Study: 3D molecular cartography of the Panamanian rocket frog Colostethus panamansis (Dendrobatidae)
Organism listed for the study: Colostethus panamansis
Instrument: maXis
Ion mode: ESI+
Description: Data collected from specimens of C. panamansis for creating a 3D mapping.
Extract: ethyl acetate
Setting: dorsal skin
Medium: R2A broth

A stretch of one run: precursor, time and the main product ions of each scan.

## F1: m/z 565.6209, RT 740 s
> 192.056		11
> 233.158		10
> 281.334		26
> 282.315		77
> 283.319		12
> 299.350		16
> 310.351		100
> 311.355		10
> 327.379		11
> 563.448		12

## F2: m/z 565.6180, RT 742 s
> 145.121		8
> 155.145		9
> 281.335		16
> 282.316		100
> 283.323		25
> 299.347		23
> 300.347		8
> 310.351		57
> 311.354		32
> 327.375		19

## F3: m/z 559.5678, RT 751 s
> 166.143		68
> 174.014		73
> 189.072		77
> 197.081		68
> 227.167		69
> 229.064		85
> 267.156		74
> 297.075		69
> 386.218		100
> 557.470		67

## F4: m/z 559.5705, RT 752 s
> 126.110		51
> 154.105		51
> 196.066		45
> 299.094		45
> 320.269		54
> 322.282		44
> 355.127		54
> 427.379		46
> 499.162		47
> 557.474		100

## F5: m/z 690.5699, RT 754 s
> 121.115		12
> 237.250		10
> 239.265		7
> 280.297		14
> 313.315		16
> 351.187		7
> 549.558		100
> 550.559		34
> 551.564		14
> 687.560		7

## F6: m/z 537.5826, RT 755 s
> 254.274		2
> 281.327		16
> 282.276		2
> 282.314		100
> 283.318		12
> 284.310		4
> 299.341		8
> 300.342		3
> 304.150		3
> 461.337		3

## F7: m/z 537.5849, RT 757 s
> 131.090		5
> 181.103		3
> 254.281		4
> 281.329		9
> 282.315		100
> 283.318		17
> 299.344		23
> 300.348		6
> 406.240		4
> 461.333		6

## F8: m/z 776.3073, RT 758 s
> 167.077		17
> 223.092		49
> 225.077		14
> 299.101		47
> 355.114		100
> 356.113		16
> 357.114		27
> 359.077		37
> 371.147		31
> 429.149		23

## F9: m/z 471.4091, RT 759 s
> 154.113		73
> 170.084		65
> 171.151		71
> 211.133		65
> 231.029		63
> 248.118		60
> 287.170		66
> 307.189		64
> 451.378		59
> 469.263		100

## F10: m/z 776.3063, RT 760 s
> 223.092		27
> 225.070		16
> 299.102		47
> 300.099		15
> 355.115		100
> 356.115		27
> 357.108		13
> 359.073		37
> 371.147		36
> 429.145		21

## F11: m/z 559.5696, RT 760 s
> 147.074		69
> 164.103		66
> 229.149		68
> 237.135		72
> 252.118		66
> 306.340		68
> 473.265		68
> 557.383		100
> 557.479		86
> 557.522		90

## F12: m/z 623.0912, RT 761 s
> 331.992		10
> 394.023		19
> 414.036		17
> 416.029		12
> 456.048		20
> 476.053		26
> 478.050		33
> 540.071		100
> 541.081		15
> 558.089		39

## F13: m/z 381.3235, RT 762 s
> 112.091		13
> 225.188		14
> 234.144		23
> 236.160		11
> 279.201		16
> 291.203		48
> 322.267		14
> 334.257		10
> 336.271		100
> 337.282		10

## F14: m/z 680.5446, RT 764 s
> 439.259		16
> 495.327		80
> 496.333		55
> 551.397		79
> 552.402		15
> 607.469		100
> 608.474		28
> 663.539		41
> 664.551		20
> 677.536		12

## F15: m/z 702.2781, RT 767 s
> 167.078		27
> 223.094		43
> 225.068		25
> 285.047		51
> 299.103		52
> 355.117		100
> 356.117		44
> 359.072		86
> 373.138		29
> 563.581		23

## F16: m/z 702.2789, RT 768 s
> 223.092		68
> 225.077		23
> 285.048		42
> 297.119		22
> 299.100		71
> 341.063		20
> 355.115		100
> 356.113		34
> 359.070		54
> 563.579		33

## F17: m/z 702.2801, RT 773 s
> 223.093		46
> 225.074		21
> 285.046		29
> 299.101		56
> 355.117		100
> 356.117		29
> 357.113		21
> 359.074		48
> 371.149		26
> 429.144		23

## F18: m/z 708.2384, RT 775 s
> 223.093		52
> 299.103		50
> 300.100		52
> 301.104		56
> 356.115		64
> 357.113		97
> 358.115		100
> 372.152		49
> 373.147		51
> 431.145		49

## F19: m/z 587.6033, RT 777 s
> 182.046		84
> 227.120		85
> 261.185		93
> 265.145		79
> 300.024		95
> 353.196		79
> 357.186		80
> 386.179		84
> 396.179		85
> 584.347		100

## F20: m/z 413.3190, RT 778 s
> 110.108		70
> 127.107		73
> 168.170		73
> 171.085		73
> 203.109		72
> 209.105		76
> 223.124		83
> 253.190		100
> 355.117		70
> 370.242		74

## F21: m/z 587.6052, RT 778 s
> 125.107		100
> 131.021		64
> 207.167		72
> 211.118		71
> 253.134		64
> 254.033		84
> 255.204		99
> 303.210		78
> 324.214		66
> 585.514		64

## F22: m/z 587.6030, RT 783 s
> 149.156		92
> 157.101		83
> 177.105		80
> 236.079		86
> 343.171		93
> 415.128		83
> 457.463		79
> 585.508		81
> 585.560		100
> 585.599		87

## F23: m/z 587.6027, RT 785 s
> 120.024		90
> 207.144		80
> 245.060		96
> 303.178		78
> 325.130		96
> 327.103		92
> 372.181		94
> 562.877		82
> 584.147		100
> 585.543		84

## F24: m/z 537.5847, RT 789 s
> 123.064		4
> 279.177		5
> 281.339		10
> 282.316		100
> 283.321		14
> 296.125		5
> 299.347		16
> 300.356		4
> 394.264		4
> 461.338		7

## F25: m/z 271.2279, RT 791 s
> 98.074		13
> 112.088		12
> 126.108		14
> 140.130		19
> 167.140		37
> 168.123		39
> 179.137		19
> 207.179		20
> 225.189		100
> 226.181		35

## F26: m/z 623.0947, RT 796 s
> 289.981		12
> 331.999		12
> 352.011		12
> 394.020		16
> 456.049		20
> 476.059		20
> 478.048		34
> 540.082		100
> 541.083		19
> 558.092		26

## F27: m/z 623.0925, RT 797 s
> 332.003		21
> 394.023		43
> 414.038		17
> 416.031		25
> 456.047		25
> 476.058		25
> 478.057		44
> 540.076		100
> 541.082		17
> 558.092		42

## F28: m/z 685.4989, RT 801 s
> 95.062		92
> 148.094		75
> 299.235		77
> 350.220		74
> 376.383		87
> 400.094		75
> 451.252		70
> 513.159		92
> 553.395		100
> 605.074		76

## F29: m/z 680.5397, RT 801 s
> 439.264		27
> 440.268		20
> 495.332		86
> 496.325		33
> 551.397		100
> 552.405		41
> 607.468		83
> 608.483		42
> 663.543		56
> 664.551		24

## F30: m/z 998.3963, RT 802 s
> 285.052		18
> 299.100		36
> 355.117		100
> 356.120		26
> 357.115		20
> 359.074		22
> 371.149		47
> 372.151		24
> 429.148		37
> 445.186		24

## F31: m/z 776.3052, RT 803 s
> 223.093		45
> 225.075		23
> 285.048		28
> 299.101		60
> 355.117		100
> 356.118		32
> 357.120		22
> 359.075		65
> 371.150		38
> 429.146		17

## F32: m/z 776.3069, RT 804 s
> 223.092		33
> 225.071		15
> 299.101		51
> 355.117		100
> 356.118		27
> 357.112		18
> 359.077		42
> 360.078		17
> 371.149		25
> 429.144		21

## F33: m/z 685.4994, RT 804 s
> 109.115		34
> 228.124		31
> 333.169		34
> 347.223		32
> 441.269		39
> 496.338		100
> 497.338		56
> 553.401		51
> 609.479		49
> 665.538		63

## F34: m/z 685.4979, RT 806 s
> 109.114		33
> 172.999		30
> 223.121		30
> 282.314		30
> 496.339		100
> 497.339		71
> 552.412		81
> 553.400		38
> 609.471		70
> 683.354		33

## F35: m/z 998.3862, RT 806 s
> 285.050		16
> 299.101		39
> 355.117		100
> 356.117		41
> 359.072		30
> 371.151		51
> 372.152		17
> 373.142		15
> 429.147		33
> 445.176		24

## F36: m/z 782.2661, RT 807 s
> 124.102		53
> 223.096		77
> 299.105		73
> 301.098		77
> 355.119		89
> 356.121		70
> 357.113		100
> 358.112		65
> 361.076		86
> 431.143		52

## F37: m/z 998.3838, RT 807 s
> 223.095		20
> 299.100		34
> 355.119		100
> 356.118		45
> 357.113		24
> 359.077		33
> 371.151		55
> 372.153		18
> 429.149		31
> 445.181		19

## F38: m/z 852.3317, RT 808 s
> 167.074		20
> 223.090		31
> 285.048		21
> 299.104		47
> 355.114		100
> 356.118		21
> 357.119		23
> 359.077		39
> 371.150		29
> 429.145		18

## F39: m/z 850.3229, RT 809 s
> 223.095		19
> 225.074		14
> 299.108		26
> 355.118		100
> 356.118		48
> 357.121		13
> 359.078		26
> 371.152		20
> 372.153		14
> 429.149		18

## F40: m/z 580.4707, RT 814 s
> 116.096		47
> 155.136		39
> 161.147		39
> 249.147		33
> 281.332		42
> 380.297		100
> 381.284		34
> 392.144		36
> 518.357		35
> 578.741		59

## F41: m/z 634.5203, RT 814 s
> 165.045		44
> 183.176		47
> 226.074		40
> 245.088		39
> 301.160		38
> 344.193		40
> 354.220		40
> 407.276		37
> 580.499		100
> 631.537		52

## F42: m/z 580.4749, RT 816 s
> 111.859		40
> 210.072		50
> 223.049		39
> 310.348		46
> 337.293		40
> 348.236		40
> 362.284		44
> 380.290		86
> 562.474		65
> 578.741		100

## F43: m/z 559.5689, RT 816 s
> 114.068		68
> 132.082		51
> 167.154		39
> 248.123		39
> 259.144		45
> 322.285		89
> 323.284		100
> 340.299		56
> 349.283		44
> 557.506		41

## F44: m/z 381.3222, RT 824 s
> 126.108		10
> 164.130		14
> 178.147		17
> 180.127		15
> 234.143		22
> 263.172		15
> 279.206		20
> 291.212		48
> 336.272		100
> 337.284		19

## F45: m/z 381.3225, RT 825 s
> 157.156		24
> 180.122		60
> 225.183		37
> 234.145		47
> 235.144		17
> 264.208		33
> 279.205		59
> 291.209		80
> 336.269		100
> 337.278		62

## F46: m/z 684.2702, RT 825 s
> 225.076		41
> 239.127		35
> 299.104		47
> 341.071		39
> 342.065		34
> 355.113		39
> 359.081		100
> 360.072		56
> 429.148		43
> 681.366		34

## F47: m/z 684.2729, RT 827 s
> 225.075		46
> 239.125		60
> 240.126		24
> 299.103		34
> 355.120		39
> 359.080		100
> 360.077		36
> 429.145		21
> 430.143		22
> 552.409		31

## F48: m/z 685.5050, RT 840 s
> 191.053		30
> 223.119		25
> 248.022		100
> 273.054		26
> 277.185		28
> 279.169		36
> 343.082		27
> 429.163		32
> 682.389		26
> 683.387		26

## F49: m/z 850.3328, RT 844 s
> 223.096		32
> 285.049		20
> 299.107		22
> 341.064		17
> 355.118		100
> 356.123		23
> 359.079		46
> 371.154		26
> 373.141		18
> 429.153		18

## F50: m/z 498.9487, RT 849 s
> 131.026		4
> 158.986		100
> 191.135		6
> 223.048		4
> 226.985		86
> 248.027		17
> 274.055		4
> 384.030		4
> 495.294		4
> 497.434		6

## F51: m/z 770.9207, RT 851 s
> 158.985		11
> 175.056		1
> 216.953		2
> 226.984		100
> 227.988		3
> 294.980		5
> 362.977		26
> 363.979		2
> 430.977		13
> 498.981		2

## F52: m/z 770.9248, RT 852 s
> 158.986		15
> 226.983		100
> 227.990		4
> 294.980		5
> 362.977		28
> 363.985		2
> 430.975		19
> 431.971		1
> 498.976		3
> 566.960		2

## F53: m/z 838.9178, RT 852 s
> 158.986		10
> 226.982		100
> 227.986		5
> 294.980		9
> 362.977		41
> 363.977		2
> 430.974		35
> 431.978		3
> 498.971		6
> 566.963		4

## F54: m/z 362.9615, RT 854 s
> 157.008		5
> 158.987		100
> 202.088		5
> 222.042		10
> 226.031		5
> 226.980		32
> 227.060		7
> 227.992		6
> 233.161		5
> 248.025		14

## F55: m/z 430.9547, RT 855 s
> 158.985		100
> 176.998		7
> 224.170		5
> 226.981		72
> 227.990		7
> 254.054		5
> 266.185		6
> 273.206		6
> 274.162		5
> 387.249		13

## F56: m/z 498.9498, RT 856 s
> 118.100		8
> 158.986		100
> 196.158		7
> 226.982		69
> 227.045		6
> 227.986		8
> 248.022		28
> 259.106		6
> 496.258		6
> 497.274		6

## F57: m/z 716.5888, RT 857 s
> 135.135		6
> 164.031		7
> 237.254		6
> 265.290		12
> 280.300		6
> 339.334		5
> 575.582		100
> 576.590		46
> 577.599		72
> 578.604		18

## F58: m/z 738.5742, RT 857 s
> 120.981		38
> 164.032		100
> 575.583		54
> 576.592		17
> 577.597		39
> 597.566		50
> 598.566		23
> 599.581		28
> 695.560		31
> 697.575		18

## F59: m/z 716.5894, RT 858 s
> 135.133		7
> 237.256		6
> 247.273		5
> 265.289		10
> 308.340		6
> 339.343		6
> 575.583		100
> 576.589		35
> 577.598		71
> 578.602		22

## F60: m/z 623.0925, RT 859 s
> 332.004		12
> 394.026		26
> 414.033		12
> 416.030		24
> 456.048		20
> 476.055		23
> 478.054		35
> 540.082		100
> 541.085		19
> 558.095		41
